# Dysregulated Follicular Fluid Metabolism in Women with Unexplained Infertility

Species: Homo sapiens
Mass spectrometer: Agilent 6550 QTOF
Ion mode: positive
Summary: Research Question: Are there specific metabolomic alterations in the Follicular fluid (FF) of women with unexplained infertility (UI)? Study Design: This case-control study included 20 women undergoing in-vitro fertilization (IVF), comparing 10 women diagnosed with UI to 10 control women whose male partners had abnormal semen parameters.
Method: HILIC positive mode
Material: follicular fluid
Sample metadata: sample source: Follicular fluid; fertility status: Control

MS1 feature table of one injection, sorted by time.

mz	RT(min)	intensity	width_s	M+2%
921.7232	17.67	2.2e3	17	-
523.4670	17.67	2.1e3	28	-
870.7318	17.67	2.1e3	16	-
601.5153	17.67	1.9e3	51	-
121.0354	17.67	1.8e3	134	-
227.1188	17.67	1.8e3	132	-
895.7137	17.67	1.7e3	17	-
537.4831	17.67	1.6e3	17	-
256.0985	17.67	1.5e3	19	-
219.0850	17.67	1.5e3	70	-
855.7328	17.72	6.2e3	21	-
907.7633	17.72	5.7e3	21	-
862.7773	17.72	4.6e3	21	-
577.5128	17.72	3.2e3	20	-
815.7009	17.72	2.8e3	25	-
551.4985	17.72	2.7e3	33	-
603.5279	17.72	2.2e3	20	-
549.4827	17.72	1.8e3	17	-
222.0772	17.72	1.8e3	119	-
838.7754	17.81	5.0e3	30	-
864.7930	17.81	4.1e3	20	-
516.4184	17.81	3.0e3	140	-
890.8086	17.81	2.4e3	20	-
312.3229	17.81	2.2e3	173	-
866.8041	17.81	2.1e3	25	-
892.8202	17.81	1.8e3	21	-
287.1026	17.81	1.7e3	77	-
293.1140	17.81	1.7e3	154	-
283.1716	17.86	2.1e3	62	-
352.3174	17.86	2.0e3	294	-
261.0861	17.86	1.8e3	55	-
114.0643	17.86	1.5e3	74	-
634.4475	17.86	1.4e3	195	-
607.2593	17.94	4.4e3	51	-
680.4761	17.94	2.9e3	222	-
801.1382	17.94	2.6e3	77	-
532.4330	17.94	2.1e3	223	-
439.3768	17.94	1.9e3	100	-
300.2866	17.94	1.8e3	263	-
380.3334	17.94	1.8e3	87	-
488.3890	17.94	1.8e3	62	-
429.1174	17.94	1.5e3	147	-
339.3418	18.00	5.5e3	182	-
205.0695	18.00	2.8e3	242	-
335.0981	18.00	2.7e3	225	-
283.0675	18.00	1.8e3	25	-
193.1169	18.00	1.6e3	39	-
130.0630	18.00	1.4e3	42	-
330.3329	18.00	1.4e3	91	-
327.1981	18.00	1.4e3	117	-
276.1031	18.08	4.5e3	51	-
109.0507	18.08	2.8e3	116	-
628.5441	18.08	2.2e3	155	-
600.5131	18.08	2.0e3	125	-
684.6063	18.08	1.9e3	105	-
513.4131	18.08	1.8e3	295	-
258.2763	18.08	1.4e3	63	-
509.4985	18.08	1.3e3	57	-
612.3627	18.08	1.3e3	97	-
356.3484	18.13	1.9e3	267	-
544.4517	18.13	1.8e3	112	-
546.4823	18.13	1.7e3	156	-
572.4799	18.13	1.7e3	107	-
259.1100	18.13	1.4e3	84	-
395.3501	18.13	1.3e3	29	-
656.5760	18.23	2.3e3	105	-
416.2100	18.23	1.9e3	258	-
319.2841	18.23	1.5e3	30	-
192.0744	18.23	1.4e3	109	-
301.1182	18.23	1.3e3	34	-
432.2328	18.23	1.3e3	47	-
678.4747	18.23	1.2e3	70	-
160.1299	18.23	1.2e3	21	-
246.0777	18.29	2.9e3	257	-
133.0296	18.29	1.8e3	107	-
277.0911	18.29	1.6e3	34	-
383.3148	18.29	1.5e3	113	-
398.1983	18.29	1.3e3	88	-
120.0614	18.29	1.3e3	26	-
324.1601	18.37	1.6e3	206	-
214.1187	18.37	1.4e3	262	-
431.1907	18.37	1.4e3	111	-
336.3215	18.42	2.8e3	209	-
151.0931	18.42	2.1e3	158	-
108.0432	18.42	2.0e3	189	-
157.1343	18.42	1.8e3	345	-
251.1152	18.51	2.9e3	262	-
131.0143	18.51	2.3e3	236	-
277.1176	18.51	2.2e3	34	-
331.1291	18.51	2.0e3	82	-
213.1085	18.51	1.9e3	136	-
281.1384	18.51	1.7e3	32	-
622.9998	18.51	1.4e3	41	-
557.4391	18.51	1.4e3	160	-
612.2840	18.51	1.4e3	25	-
321.1622	18.57	2.5e3	185	-
335.1805	18.57	2.1e3	197	-
200.2352	18.57	1.8e3	262	-
563.0446	18.57	1.8e3	228	-
291.0868	18.57	1.6e3	125	-
502.3719	18.57	1.5e3	201	-
305.2996	18.57	1.4e3	176	-
322.1690	18.57	1.2e3	74	-
260.0939	18.57	1.1e3	38	-
681.6632	18.65	2.4e3	255	-
395.2286	18.65	2.0e3	121	-
607.3857	18.65	1.5e3	152	-
245.0966	18.65	1.5e3	257	-
760.5754	18.65	1.5e3	213	-
150.0227	18.65	1.5e3	83	-
141.1005	18.65	1.4e3	128	-
311.1965	18.65	1.4e3	128	-
392.2010	18.65	1.3e3	52	-
417.1752	18.65	1.3e3	81	-
772.5816	18.70	1.2e3	119	-
319.1292	18.80	1.9e3	264	-
381.1896	18.80	1.7e3	44	-
252.1197	18.80	1.6e3	97	-
363.1724	18.80	1.1e3	45	-
290.1199	18.80	1.1e3	51	-
653.6328	18.86	2.5e3	284	-
349.2111	18.86	1.8e3	228	-
800.6097	18.86	1.8e3	206	-
367.1673	18.86	1.6e3	32	-
247.1075	18.86	1.6e3	67	-
520.3285	18.86	1.4e3	98	-
160.1308	18.86	1.3e3	34	-
621.0024	18.86	1.2e3	82	-
380.2158	18.95	1.5e3	115	-
816.6346	18.95	1.3e3	182	-
353.1904	19.01	1.8e3	283	-
379.1976	19.01	1.3e3	28	-
450.2354	19.01	1.2e3	32	-
266.1037	19.11	1.7e3	162	-
266.1199	19.11	1.5e3	78	-
264.1040	19.17	1.8e3	125	-
331.1268	19.27	1.8e3	219	-
576.4078	19.27	1.2e3	145	-
295.0146	19.33	1.9e3	211	-
356.2822	19.33	1.5e3	241	-
301.1964	19.33	1.3e3	155	-
538.3927	19.33	1.2e3	65	-
482.2596	19.42	1.7e3	212	-
265.0485	19.42	1.5e3	85	-
452.2469	19.42	1.2e3	98	-
309.1444	19.49	6.2e3	368	-
374.7314	19.49	2.0e3	174	-
565.0421	19.49	1.6e3	223	-
619.4331	19.49	1.6e3	187	-
664.5216	19.49	1.5e3	113	-
323.1949	19.49	1.5e3	145	-
434.6866	19.49	1.4e3	81	-
410.9300	19.59	2.6e3	214	-
170.0935	19.59	1.5e3	262	-
252.1197	19.59	1.4e3	118	-
750.7071	19.59	1.3e3	63	-
312.3593	19.59	1.2e3	43	-
784.4329	19.65	3.4e3	172	-
430.6924	19.65	2.9e3	189	-
314.7764	19.65	2.9e3	202	-
526.8471	19.65	2.6e3	217	-
432.6894	19.65	2.5e3	206	-
426.2185	19.65	1.6e3	215	-
666.5194	19.65	1.4e3	65	-
184.1081	19.65	1.3e3	81	-
678.9604	19.65	1.1e3	39	-
732.5416	19.65	1.1e3	69	-
528.8432	19.75	2.1e3	197	-
778.4420	19.75	2.0e3	149	-
468.2442	19.75	1.7e3	206	-
606.5642	19.75	1.6e3	159	-
775.4838	19.75	1.4e3	92	-
135.0894	19.75	1.3e3	57	-
780.4390	19.81	3.6e3	177	-
198.8597	19.81	2.1e3	164	-
372.7345	19.81	2.1e3	202	-
490.6474	19.81	1.9e3	159	-
488.6506	19.81	1.9e3	164	-
777.4814	19.81	1.6e3	117	-
772.5250	19.81	1.6e3	142	-
765.5695	19.81	1.6e3	145	-
258.8151	19.81	1.5e3	107	-
752.7031	19.81	1.5e3	111	-
770.5291	19.81	1.3e3	84	-
774.5217	19.81	1.3e3	53	-
769.5657	19.81	1.3e3	65	-
428.6957	19.81	1.3e3	74	-
755.6622	19.81	1.3e3	96	-
379.1974	19.81	1.3e3	36	-
659.5079	19.81	1.2e3	69	-
568.5679	19.81	1.2e3	78	-
782.4361	19.91	4.2e3	169	-
786.4299	19.91	2.1e3	153	-
517.3655	19.91	1.9e3	254	-
196.8628	19.91	1.8e3	227	-
762.6134	19.91	1.6e3	139	-
160.1308	19.91	1.6e3	69	-
458.3472	19.91	1.5e3	286	-
608.5615	19.91	1.5e3	130	-
509.4988	19.91	1.3e3	24	-
